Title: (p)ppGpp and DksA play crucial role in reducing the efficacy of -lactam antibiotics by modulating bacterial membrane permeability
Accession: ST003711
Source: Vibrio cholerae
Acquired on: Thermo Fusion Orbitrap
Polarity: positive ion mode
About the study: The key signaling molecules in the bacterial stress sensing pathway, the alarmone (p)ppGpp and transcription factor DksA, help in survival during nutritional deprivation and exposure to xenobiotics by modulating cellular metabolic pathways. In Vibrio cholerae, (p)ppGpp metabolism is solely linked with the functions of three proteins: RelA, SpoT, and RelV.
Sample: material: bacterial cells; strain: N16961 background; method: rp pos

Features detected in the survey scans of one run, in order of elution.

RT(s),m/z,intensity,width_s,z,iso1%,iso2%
6,253.180,4.2e3,11,-,-,-
8,141.066,4.4e3,9,-,-,-
11,183.101,9.5e3,12,-,-,-
11,171.102,8.3e3,25,-,-,-
11,173.079,4.6e3,14,-,-,-
15,179.179,4.5e3,19,-,-,-
15,130.131,4.3e3,14,-,-,-
17,203.143,5.9e3,25,-,-,-
17,205.988,4.3e3,12,-,-,-
17,255.195,4.1e3,14,-,-,-
17,145.086,3.7e3,11,-,-,-
20,165.091,3.9e4,18,-,-,-
20,129.055,8.5e3,21,-,-,-
20,373.081,6.3e3,25,-,-,-
20,103.039,5.2e3,21,-,-,-
22,139.139,4.6e3,25,-,-,-
22,174.128,4.6e3,11,-,-,-
22,95.061,4.0e3,12,-,-,-
22,97.008,4.0e3,11,-,-,-
22,201.112,3.9e3,11,-,-,-
24,118.069,6.0e3,9,-,-,-
24,163.039,5.6e3,9,-,-,-
24,285.242,5.1e3,12,-,-,-
24,101.003,4.8e3,11,-,-,-
24,267.268,4.4e3,14,-,-,-
24,321.319,4.4e3,14,-,-,-
26,183.102,9.5e3,16,-,-,-
26,115.039,8.6e3,14,-,-,-
26,141.055,5.1e3,23,-,-,-
26,105.935,5.1e3,14,-,-,-
26,394.347,4.4e3,11,-,-,-
26,241.253,4.3e3,19,-,-,-
27,211.133,5.1e3,19,-,-,-
27,118.094,3.8e3,14,-,-,-
29,141.066,5.0e3,7,-,-,-
29,239.149,4.8e3,7,-,-,-
33,161.012,4.8e4,5,-,-,-
33,125.986,3.5e4,5,-,-,-
33,166.986,3.1e4,5,-,-,-
33,176.971,2.3e4,5,-,-,-
33,177.007,2.3e4,5,-,-,-
33,143.997,1.7e4,5,-,-,-
34,130.086,4.2e4,11,-,-,-
36,301.141,4.5e4,7,-,-,-
36,175.109,4.3e4,11,-,-,-
36,441.298,4.0e4,11,-,-,-
36,185.115,3.8e4,9,-,-,-
36,225.182,3.1e4,11,-,-,-
36,184.058,2.7e4,7,-,-,-
36,157.084,2.1e4,16,-,-,-
36,193.120,1.8e4,11,-,-,-
42,324.046,4.2e4,7,-,-,-
42,150.112,3.2e4,11,-,-,-
43,118.086,4.3e4,5,-,-,-
43,87.044,2.7e4,189,-,-,-
43,203.086,1.7e4,16,-,-,-
43,203.081,9.4e3,16,-,-,-
45,127.039,2.5e4,12,-,-,-
45,261.058,2.4e4,7,-,-,-
45,158.081,8.2e3,32,-,-,-
47,115.037,4.0e4,5,-,-,-
47,186.076,3.5e4,9,-,-,-
47,260.053,2.8e4,9,-,-,-
47,177.007,2.8e4,5,-,-,-
47,138.055,2.1e4,9,-,-,-
47,114.055,1.7e4,25,-,-,-
47,113.023,1.6e4,12,-,-,-
47,93.055,1.4e4,9,-,-,-
47,207.098,1.4e4,7,-,-,-
47,146.081,1.3e4,12,-,-,-
47,129.066,9.6e3,21,-,-,-
47,313.274,6.7e3,18,-,-,-
47,373.081,5.3e3,46,-,-,-
49,174.100,4.9e4,5,-,-,-
49,381.079,4.0e4,9,-,-,-
49,620.100,3.4e4,7,-,-,-
49,765.206,2.6e4,5,-,-,-
49,145.050,2.6e4,12,-,-,-
49,173.092,2.1e4,5,-,-,-
49,85.029,2.0e4,12,-,-,-
49,405.010,1.9e4,18,-,-,-
49,100.076,1.3e4,12,-,-,-
49,163.060,1.1e4,12,-,-,-
49,107.049,8.7e3,187,-,-,-
49,174.076,7.1e3,19,-,-,-
49,88.039,6.7e3,19,-,-,-
49,165.164,5.8e3,16,-,-,-
50,522.203,4.9e4,7,-,-,-
50,245.113,4.9e4,7,-,-,-
50,689.211,3.3e4,9,-,-,-
50,206.066,1.3e4,12,-,-,-
50,119.017,1.1e4,11,-,-,-
50,176.092,8.8e3,9,-,-,-
50,328.112,8.8e3,9,-,-,-
50,165.139,5.4e3,48,-,-,-
52,630.071,3.2e4,12,-,-,-
52,130.965,1.9e4,11,-,-,-
52,255.172,1.1e4,7,-,-,-
52,652.053,1.0e4,12,-,-,-
54,234.097,1.8e4,44,-,-,-
54,277.265,6.7e3,27,-,-,-
54,173.080,4.8e3,35,-,-,-
56,178.993,3.4e4,11,-,-,-
56,237.079,1.5e4,41,-,-,-
56,172.985,1.3e4,7,-,-,-
58,293.008,4.4e4,9,-,-,-
58,306.997,4.2e4,9,-,-,-
58,234.954,3.5e4,11,-,-,-
58,341.003,3.4e4,51,-,-,-
58,321.962,3.2e4,9,-,-,-
58,322.970,2.7e4,7,-,-,-
58,233.946,2.7e4,9,-,-,-
58,362.985,2.0e4,44,-,-,-
58,203.004,1.9e4,9,-,-,-
58,204.992,1.9e4,9,-,-,-
58,167.091,1.6e4,7,-,-,-
58,463.131,1.5e4,354,-,-,-
58,91.039,9.8e3,196,-,-,-
58,334.996,9.6e3,7,-,-,-
58,374.103,7.8e3,16,-,-,-
58,116.107,7.2e3,177,-,-,-
59,322.993,3.6e4,53,-,-,-
59,291.020,1.9e4,7,-,-,-
59,441.019,1.5e4,7,-,-,-
59,247.227,7.1e3,19,-,-,-
59,270.953,7.0e3,9,-,-,-
59,237.185,6.6e3,83,-,-,-
59,201.112,5.3e3,14,-,-,-
59,223.160,5.2e3,18,-,-,-
59,211.133,4.6e3,19,-,-,-
61,347.025,1.9e4,11,-,-,-
61,139.054,8.3e3,7,-,-,-
61,143.082,6.0e3,25,-,-,-
61,205.988,5.0e3,19,-,-,-
61,172.141,3.6e3,11,-,-,-
63,240.988,4.6e4,9,-,-,-
63,178.946,3.4e4,11,-,-,-
63,256.960,2.9e4,9,-,-,-
63,209.964,1.4e4,9,-,-,-
63,299.085,1.1e4,11,-,-,-
63,192.105,9.2e3,9,-,-,-
63,181.013,8.0e3,7,-,-,-
63,116.977,7.5e3,7,-,-,-
63,442.086,7.2e3,7,-,-,-
63,205.122,6.0e3,28,-,-,-
63,208.178,5.7e3,21,-,-,-
63,131.107,4.2e3,11,-,-,-
65,80.021,2.9e4,11,-,-,-
65,194.990,2.4e4,9,-,-,-
65,484.202,2.0e4,7,-,-,-
65,233.157,2.0e4,11,-,-,-
65,180.984,1.9e4,11,-,-,-
65,223.944,1.9e4,9,-,-,-
65,165.007,1.3e4,9,-,-,-
65,266.087,8.7e3,19,-,-,-
65,217.126,5.4e3,7,-,-,-
65,229.180,5.2e3,28,-,-,-
66,79.030,1.2e4,7,-,-,-
66,317.212,1.1e4,11,-,-,-
66,209.619,8.7e3,7,-,-,-
66,225.043,7.7e3,175,-,-,-
66,207.159,6.1e3,62,-,-,-
66,273.167,5.4e3,25,-,-,-
66,300.061,5.1e3,12,-,-,-
66,174.128,4.5e3,23,-,-,-
68,242.562,3.9e4,9,-,-,-
68,484.117,3.0e4,9,-,-,-
68,153.054,1.9e4,12,-,-,-
68,245.077,1.3e4,9,-,-,-
68,260.197,7.8e3,9,-,-,-
68,153.034,6.2e3,35,-,-,-
68,119.070,6.1e3,21,-,-,-
70,190.013,4.1e4,9,-,-,-
70,349.054,2.8e4,23,-,-,-
70,130.965,2.3e4,27,-,-,-
70,100.112,6.0e3,121,-,-,-
72,130.086,2.3e4,21,-,-,-
72,266.075,1.8e4,7,-,-,-
72,259.093,1.5e4,14,-,-,-
72,370.052,1.5e4,19,-,-,-
72,267.059,1.2e4,11,-,-,-
72,307.034,1.0e4,7,-,-,-
72,301.151,9.9e3,12,-,-,-
73,240.108,4.9e4,9,-,-,-
73,205.071,4.2e4,9,-,-,-
73,467.137,4.0e4,7,-,-,-
73,196.987,3.4e4,7,-,-,-
73,212.959,2.9e4,9,-,-,-
73,187.060,2.7e4,7,-,-,-
73,214.998,2.7e4,7,-,-,-
73,243.978,1.9e4,7,-,-,-
73,135.017,1.6e4,7,-,-,-
73,257.957,1.3e4,7,-,-,-
73,199.020,1.2e4,7,-,-,-
73,192.975,7.9e3,7,-,-,-
73,320.145,7.4e3,9,-,-,-
73,192.159,6.5e3,7,-,-,-
73,375.224,5.9e3,11,-,-,-
73,285.242,5.9e3,23,-,-,-
73,139.139,4.2e3,25,-,-,-
